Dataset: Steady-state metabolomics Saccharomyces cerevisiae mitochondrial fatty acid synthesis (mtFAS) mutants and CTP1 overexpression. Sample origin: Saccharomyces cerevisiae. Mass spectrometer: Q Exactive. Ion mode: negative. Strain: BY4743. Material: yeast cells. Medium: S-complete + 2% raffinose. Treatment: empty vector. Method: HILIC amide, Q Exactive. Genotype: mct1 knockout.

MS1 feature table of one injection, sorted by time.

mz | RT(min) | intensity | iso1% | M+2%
555.176 | 6.91 | 5.3e6 | - | -
390.097 | 6.91 | 4.8e6 | - | -
158.023 | 6.91 | 3.2e6 | - | -
70.030 | 6.91 | 2.6e6 | - | -
372.133 | 6.91 | 1.9e6 | - | -
522.193 | 6.91 | 1.7e6 | - | -
195.950 | 6.91 | 1.3e6 | - | -
130.077 | 6.92 | 2.0e6 | - | -
351.086 | 6.92 | 1.9e6 | - | -
130.079 | 6.92 | 3.7e6 | - | -
521.191 | 6.92 | 5.3e6 | - | -
114.033 | 6.92 | 2.8e6 | - | -
394.091 | 6.92 | 2.7e6 | - | -
523.187 | 6.92 | 2.0e6 | 36 | -
378.024 | 6.92 | 1.9e6 | - | -
144.046 | 6.92 | 1.7e6 | - | -
482.181 | 6.93 | 6.1e6 | 28 | -
417.035 | 6.93 | 3.1e6 | - | -
86.025 | 6.93 | 1.5e6 | - | -
96.009 | 6.94 | 3.9e6 | - | -
128.029 | 6.94 | 2.6e6 | - | -
390.040 | 6.94 | 1.5e6 | - | -
351.029 | 6.94 | 1.4e6 | - | -
349.034 | 6.94 | 3.9e6 | - | -
324.024 | 6.94 | 1.6e6 | - | -
344.040 | 6.95 | 3.2e6 | - | -
388.045 | 6.96 | 4.0e6 | - | -
295.034 | 6.96 | 4.0e6 | - | -
308.050 | 6.96 | 2.5e6 | - | -
395.026 | 6.96 | 1.4e6 | - | -
406.110 | 6.97 | 3.5e6 | - | -
82.030 | 6.97 | 2.2e6 | - | -
72.009 | 6.97 | 1.5e6 | - | -
257.078 | 6.97 | 1.4e6 | - | -
129.033 | 6.98 | 3.8e6 | - | -
105.020 | 6.98 | 2.1e6 | - | -
379.052 | 6.98 | 1.9e6 | - | -
279.060 | 6.98 | 5.7e6 | 14 | -
146.046 | 6.98 | 2.3e6 | - | -
280.952 | 6.98 | 1.6e6 | - | -
174.077 | 6.99 | 1.7e6 | - | -
297.086 | 6.99 | 2.8e6 | - | -
199.969 | 6.99 | 1.6e6 | - | -
448.122 | 6.99 | 1.4e6 | - | -
129.044 | 6.99 | 2.3e6 | - | -
247.093 | 7.00 | 4.9e6 | - | -
281.112 | 7.00 | 3.7e6 | - | -
176.065 | 7.00 | 1.8e6 | - | -
232.931 | 7.00 | 1.5e6 | - | -
317.045 | 7.00 | 8.1e6 | 17 | 20
311.070 | 7.00 | 1.6e6 | - | -
443.106 | 7.01 | 1.5e6 | - | -
190.051 | 7.01 | 1.5e6 | - | -
361.111 | 7.01 | 1.3e6 | - | -
209.950 | 7.01 | 8.1e6 | - | -
82.030 | 7.01 | 2.5e6 | - | -
225.966 | 7.01 | 1.6e6 | - | -
316.046 | 7.01 | 1.4e6 | - | -
379.118 | 7.02 | 4.3e6 | - | -
401.094 | 7.02 | 3.5e6 | - | -
230.067 | 7.02 | 1.8e6 | - | -
397.124 | 7.02 | 1.6e6 | - | -
203.067 | 7.02 | 1.4e6 | - | -
136.892 | 7.02 | 3.6e6 | - | -
242.003 | 7.02 | 3.0e6 | - | -
135.895 | 7.02 | 1.7e6 | - | -
378.120 | 7.02 | 1.4e6 | - | -
99.926 | 7.03 | 2.4e6 | - | -
127.077 | 7.03 | 2.0e6 | - | -
116.921 | 7.03 | 1.7e6 | - | -
128.072 | 7.03 | 1.6e6 | - | -
131.085 | 7.03 | 9.5e6 | - | -
135.030 | 7.03 | 6.0e6 | - | -
363.107 | 7.03 | 4.5e6 | - | -
228.960 | 7.03 | 2.8e6 | - | -
96.960 | 7.03 | 1.5e6 | - | -
451.194 | 7.03 | 4.7e6 | - | -
319.097 | 7.03 | 4.0e6 | - | -
183.041 | 7.03 | 4.0e6 | - | -
171.066 | 7.03 | 2.5e6 | - | -
159.086 | 7.03 | 2.4e6 | - | -
98.025 | 7.03 | 1.8e6 | - | -
183.974 | 7.03 | 1.5e6 | - | -
318.104 | 7.03 | 1.5e6 | - | -
84.082 | 7.03 | 1.4e6 | - | -
360.107 | 7.04 | 8.2e6 | - | -
100.934 | 7.04 | 6.1e6 | - | -
362.103 | 7.04 | 3.6e6 | - | -
453.190 | 7.04 | 3.1e6 | - | -
154.034 | 7.04 | 2.7e6 | - | -
455.188 | 7.04 | 1.3e6 | - | -
284.167 | 7.04 | 2.3e6 | - | -
377.123 | 7.05 | 1.1e7 | - | -
180.067 | 7.05 | 2.7e6 | - | -
414.245 | 7.05 | 2.1e6 | - | -
342.987 | 7.05 | 1.8e6 | - | -
140.036 | 7.05 | 1.4e6 | - | -
353.078 | 7.05 | 2.9e6 | - | -
365.102 | 7.05 | 2.2e6 | - | -
299.138 | 7.06 | 1.1e7 | - | -
132.094 | 7.06 | 3.9e6 | - | -
213.013 | 7.06 | 3.4e6 | - | -
452.188 | 7.06 | 2.6e6 | - | -
113.061 | 7.06 | 2.1e6 | - | -
354.075 | 7.06 | 1.5e6 | - | -
317.101 | 7.06 | 9.2e6 | - | -
430.223 | 7.06 | 2.1e6 | - | -
355.074 | 7.06 | 1.4e6 | - | -
454.190 | 7.06 | 1.3e6 | - | -
561.169 | 7.06 | 1.6e6 | - | -
300.141 | 7.07 | 1.7e6 | - | -
194.906 | 7.07 | 2.6e6 | - | -
117.929 | 7.07 | 2.3e6 | - | -
378.125 | 7.07 | 1.6e6 | - | -
131.085 | 7.08 | 6.4e6 | - | -
221.093 | 7.08 | 1.8e6 | - | -
187.109 | 7.08 | 1.4e6 | - | -
306.057 | 7.08 | 1.3e6 | - | -
146.966 | 7.08 | 1.8e6 | - | -
359.150 | 7.08 | 1.5e6 | - | -
106.041 | 7.09 | 2.5e6 | - | -
151.061 | 7.09 | 1.5e6 | - | -
227.140 | 7.10 | 1.4e6 | - | -
217.119 | 7.10 | 2.2e6 | - | -
116.929 | 7.14 | 7.3e6 | - | -
212.090 | 7.15 | 2.5e6 | - | -
106.041 | 7.17 | 1.8e6 | - | -
116.929 | 7.20 | 6.4e6 | - | -
111.020 | 7.22 | 3.3e6 | - | -
113.025 | 7.23 | 2.2e6 | - | -
288.076 | 7.25 | 1.4e6 | - | -
128.040 | 7.25 | 5.2e6 | 7 | -
111.020 | 7.27 | 3.2e6 | - | -
335.155 | 7.28 | 2.8e6 | - | -
131.095 | 7.30 | 4.5e6 | 7 | -
111.020 | 7.31 | 2.6e6 | - | -
128.031 | 7.31 | 1.4e6 | - | -
132.868 | 7.32 | 1.5e6 | - | -
106.041 | 7.33 | 3.1e6 | - | -
310.151 | 7.34 | 3.2e6 | - | -
315.050 | 7.34 | 1.4e6 | - | -
128.031 | 7.34 | 1.8e6 | - | -
220.081 | 7.34 | 1.4e6 | - | -
128.030 | 7.35 | 2.5e6 | - | -
308.050 | 7.38 | 2.1e6 | - | -
128.031 | 7.40 | 3.7e6 | - | -
111.020 | 7.40 | 3.0e6 | - | -
106.041 | 7.41 | 2.8e6 | - | -
129.043 | 7.41 | 1.6e6 | - | -
399.150 | 7.42 | 1.5e6 | 23 | -
128.031 | 7.43 | 4.7e6 | - | -
111.020 | 7.43 | 3.2e6 | 9 | -
128.031 | 7.43 | 5.9e6 | - | -
113.036 | 7.45 | 9.8e6 | - | -
131.091 | 7.45 | 7.1e6 | - | -
227.140 | 7.46 | 2.2e6 | 17 | -
306.033 | 7.48 | 1.4e6 | - | -
85.030 | 7.48 | 5.6e6 | - | -
149.047 | 7.48 | 3.6e6 | - | -
128.031 | 7.50 | 7.4e6 | - | -
111.020 | 7.50 | 3.5e6 | - | -
71.016 | 7.50 | 2.2e6 | - | -
280.063 | 7.50 | 1.4e6 | - | -
319.076 | 7.51 | 2.4e6 | - | -
115.921 | 7.51 | 1.8e6 | - | -
100.934 | 7.51 | 1.4e6 | - | -
187.072 | 7.52 | 1.8e6 | - | -
176.039 | 7.52 | 1.4e6 | - | -
502.065 | 7.52 | 2.7e6 | 31 | 58
335.050 | 7.52 | 1.9e6 | - | -
330.103 | 7.52 | 1.5e6 | - | -
100.041 | 7.53 | 3.6e6 | - | -
315.042 | 7.53 | 2.3e6 | - | -
500.657 | 7.53 | 2.0e6 | - | -
242.960 | 7.53 | 3.7e6 | - | -
329.111 | 7.53 | 3.4e6 | - | -
413.036 | 7.53 | 1.5e6 | - | -
279.981 | 7.53 | 1.4e6 | - | -
128.031 | 7.54 | 7.6e6 | - | -
106.041 | 7.54 | 4.5e6 | - | -
230.047 | 7.54 | 1.6e6 | - | -
335.001 | 7.54 | 1.5e6 | - | -
333.006 | 7.54 | 3.2e6 | - | -
179.063 | 7.54 | 1.8e6 | - | -
299.068 | 7.55 | 3.8e6 | - | -
114.028 | 7.56 | 1.6e6 | - | -
278.981 | 7.57 | 9.3e6 | - | -
119.035 | 7.57 | 7.7e6 | - | -
209.950 | 7.57 | 3.0e6 | - | -
131.035 | 7.57 | 5.5e6 | - | -
129.033 | 7.57 | 3.5e6 | - | -
101.025 | 7.59 | 9.3e6 | 6 | -
130.040 | 7.59 | 5.5e6 | - | -
87.009 | 7.59 | 5.8e6 | - | -
85.030 | 7.60 | 7.6e6 | - | -
295.033 | 7.60 | 3.8e6 | - | -
128.042 | 7.60 | 3.7e6 | - | -
82.030 | 7.60 | 1.9e6 | - | -
127.987 | 7.60 | 1.5e6 | - | -
85.030 | 7.62 | 8.1e6 | - | -
